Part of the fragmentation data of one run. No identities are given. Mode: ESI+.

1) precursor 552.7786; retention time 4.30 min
{72.080, 17.5}
{86.095, 24.7}
{120.077, 28.5}
{142.119, 38.1}
{155.114, 52.2}
{203.116, 100.0}
{219.130, 35.5}
{226.114, 27.4}
{231.110, 56.4}
{245.123, 15.4}
{295.134, 26.1}
{313.142, 18.8}
{323.163, 46.2}
{378.176, 15.0}
{392.184, 55.7}
{393.186, 16.5}
{410.196, 41.0}
{411.197, 16.4}
{475.223, 14.8}
{481.267, 24.5}
{491.249, 21.4}
{509.259, 29.5}

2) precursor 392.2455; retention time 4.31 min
{86.095, 15.5}
{120.078, 100.0}
{121.081, 9.0}
{233.159, 17.0}
{245.180, 4.4}

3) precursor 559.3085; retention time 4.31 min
{72.080, 14.4}
{86.095, 36.0}
{183.108, 7.9}
{185.160, 100.0}
{186.164, 13.1}
{200.135, 12.5}
{213.154, 29.2}
{216.093, 16.0}
{226.077, 8.7}
{228.129, 20.6}
{244.087, 43.7}
{253.159, 8.2}
{288.195, 6.4}
{305.153, 13.5}
{322.180, 24.1}
{327.196, 7.9}
{357.168, 11.3}
{358.128, 23.1}
{409.164, 6.2}
{435.261, 21.8}
{471.209, 11.9}
{548.343, 14.0}

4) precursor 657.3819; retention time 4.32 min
{171.145, 5.8}
{197.124, 3.6}
{199.139, 13.9}
{263.133, 38.0}
{264.136, 6.8}
{360.183, 100.0}
{361.186, 22.7}
{459.249, 4.5}

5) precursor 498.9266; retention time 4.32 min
{70.065, 7.9}
{120.077, 100.0}
{121.081, 7.9}
{129.099, 31.2}
{141.099, 15.7}
{169.094, 15.1}
{186.120, 17.7}
{199.103, 14.5}
{217.128, 29.6}
{218.131, 5.8}
{219.143, 31.4}
{220.149, 6.0}
{226.149, 8.6}
{227.097, 28.6}
{245.124, 11.4}
{247.137, 17.7}
{258.140, 8.1}
{276.152, 6.8}
{326.162, 12.7}
{461.263, 8.4}
{467.243, 8.0}
{467.744, 7.9}

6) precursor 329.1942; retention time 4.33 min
{70.064, 19.6}
{72.080, 24.0}
{120.078, 28.9}
{126.050, 7.2}
{136.110, 4.0}
{149.056, 4.9}
{159.088, 7.7}
{166.083, 4.9}
{169.129, 14.9}
{171.145, 100.0}
{172.148, 13.7}
{184.083, 3.7}
{197.124, 16.6}
{199.139, 79.0}
{200.142, 14.8}
{252.202, 4.6}
{263.131, 38.0}
{264.137, 4.9}
{279.168, 4.6}
{280.197, 4.2}
{296.187, 4.2}
{298.204, 9.1}

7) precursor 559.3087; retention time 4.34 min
{72.080, 20.9}
{86.095, 50.3}
{120.078, 54.3}
{136.072, 19.5}
{185.160, 100.0}
{186.163, 12.1}
{200.134, 15.3}
{213.154, 32.9}
{216.093, 18.4}
{217.128, 26.3}
{219.143, 31.1}
{226.077, 11.4}
{227.098, 13.1}
{228.129, 19.6}
{244.088, 48.7}
{247.138, 14.5}
{253.159, 14.3}
{305.152, 22.5}
{322.179, 20.1}
{358.129, 30.0}
{435.260, 23.3}
{548.343, 15.8}

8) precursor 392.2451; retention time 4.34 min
{86.095, 15.8}
{120.078, 100.0}
{121.080, 10.1}
{132.097, 3.7}
{233.159, 17.8}
{245.182, 6.7}

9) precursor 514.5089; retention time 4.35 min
{70.064, 27.0}
{84.079, 14.7}
{104.051, 19.9}
{110.069, 25.3}
{116.067, 100.0}
{120.078, 12.9}
{129.098, 58.3}
{136.072, 25.0}
{158.095, 52.0}
{169.130, 18.7}
{203.116, 89.7}
{217.129, 28.9}
{226.149, 69.3}
{227.097, 34.8}
{227.154, 11.9}
{231.116, 40.4}
{245.116, 24.0}
{263.135, 14.1}
{266.154, 37.5}
{333.054, 16.8}
{363.203, 13.5}
{389.208, 15.0}

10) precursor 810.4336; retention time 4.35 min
{86.095, 16.7}
{101.069, 12.6}
{120.078, 57.2}
{129.099, 15.7}
{166.081, 100.0}
{183.145, 9.9}
{185.160, 60.2}
{201.119, 16.2}
{213.155, 41.1}
{226.113, 30.7}
{233.122, 12.2}
{237.118, 58.3}
{242.144, 31.5}
{282.173, 18.1}
{300.184, 23.8}
{317.135, 14.2}
{347.162, 15.4}
{354.206, 27.6}
{365.176, 10.1}
{407.183, 17.4}
{425.239, 18.8}
{524.307, 15.1}

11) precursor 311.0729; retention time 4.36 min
{92.047, 18.2}
{108.041, 32.8}
{125.055, 3.2}
{127.047, 3.5}
{141.050, 4.4}
{154.057, 10.6}
{155.064, 7.8}
{156.007, 37.1}
{156.073, 100.0}
{157.075, 6.6}
{173.054, 7.9}
{218.017, 7.7}
{230.074, 4.5}
{245.097, 11.4}
{311.072, 18.5}

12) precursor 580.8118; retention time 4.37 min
{72.080, 13.0}
{120.077, 29.1}
{141.100, 13.7}
{169.092, 24.7}
{171.145, 100.0}
{172.148, 13.4}
{175.115, 19.8}
{199.105, 13.9}
{199.138, 78.3}
{200.140, 11.4}
{217.128, 62.9}
{227.096, 33.5}
{245.121, 25.4}
{270.174, 11.1}
{324.169, 26.6}
{324.673, 10.4}
{326.161, 25.4}
{421.244, 11.7}
{446.229, 20.8}
{446.728, 10.3}
{481.745, 14.4}
{550.287, 17.1}

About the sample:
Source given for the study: food metagenome
MS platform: maXis
Preparation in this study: Ethanol extraction of food samples; C18 reversed-phase UHPLC on a Bruker maXis Impact, positive-mode LC-MS/MS.
Food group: Infant_formula_NFS
Extract: ethanol
Material: Formula (go max)
Method: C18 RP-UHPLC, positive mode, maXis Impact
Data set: GFOP - Food - Plate15 grain
Accession: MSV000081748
